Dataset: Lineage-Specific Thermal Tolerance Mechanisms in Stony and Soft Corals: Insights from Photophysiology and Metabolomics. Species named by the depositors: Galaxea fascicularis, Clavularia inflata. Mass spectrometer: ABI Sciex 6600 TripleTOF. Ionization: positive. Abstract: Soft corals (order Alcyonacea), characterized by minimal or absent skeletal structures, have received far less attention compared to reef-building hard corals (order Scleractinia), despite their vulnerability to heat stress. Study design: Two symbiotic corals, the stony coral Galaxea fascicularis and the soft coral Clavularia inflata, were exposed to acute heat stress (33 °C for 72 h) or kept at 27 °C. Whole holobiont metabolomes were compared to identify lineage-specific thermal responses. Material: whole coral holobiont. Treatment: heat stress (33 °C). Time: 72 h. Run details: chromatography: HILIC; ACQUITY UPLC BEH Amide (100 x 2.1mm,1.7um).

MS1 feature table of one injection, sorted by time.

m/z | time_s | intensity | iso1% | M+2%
120.056 | 102 | 2.7e6 | - | -
121.076 | 102 | 2.0e6 | - | -
147.092 | 102 | 1.9e6 | - | -
200.093 | 102 | 1.8e6 | - | -
119.060 | 102 | 1.5e6 | - | -
152.118 | 102 | 1.4e6 | - | -
215.104 | 102 | 1.2e6 | - | -
254.140 | 102 | 7.8e5 | - | -
331.263 | 103 | 5.0e6 | 26 | -
560.416 | 103 | 4.5e6 | 29 | -
89.179 | 103 | 2.7e6 | - | -
389.267 | 103 | 1.9e6 | - | -
806.568 | 103 | 1.7e6 | 50 | -
303.268 | 103 | 1.4e6 | - | -
407.277 | 103 | 1.4e6 | - | -
321.279 | 103 | 1.4e6 | - | -
165.102 | 103 | 9.8e5 | - | -
85.048 | 103 | 8.9e5 | - | -
85.511 | 103 | 2.0e6 | - | -
800.565 | 104 | 6.3e6 | - | -
85.399 | 104 | 4.1e6 | - | -
796.584 | 104 | 3.5e6 | - | -
450.379 | 104 | 1.9e6 | - | -
584.354 | 104 | 1.9e6 | - | -
100.059 | 104 | 1.2e6 | - | -
113.107 | 104 | 8.9e5 | - | -
956.557 | 104 | 8.7e5 | - | -
405.213 | 104 | 8.6e5 | - | -
285.242 | 105 | 1.1e6 | - | -
176.058 | 105 | 1.2e6 | - | -
185.077 | 105 | 1.0e6 | - | -
839.618 | 105 | 8.1e5 | - | -
97.076 | 106 | 1.1e7 | - | -
824.603 | 106 | 5.2e6 | - | -
159.092 | 106 | 2.3e6 | - | -
86.957 | 106 | 2.2e6 | - | -
798.590 | 106 | 1.9e6 | - | -
532.384 | 106 | 1.9e6 | - | -
312.290 | 106 | 1.4e6 | - | -
177.066 | 106 | 1.2e6 | - | -
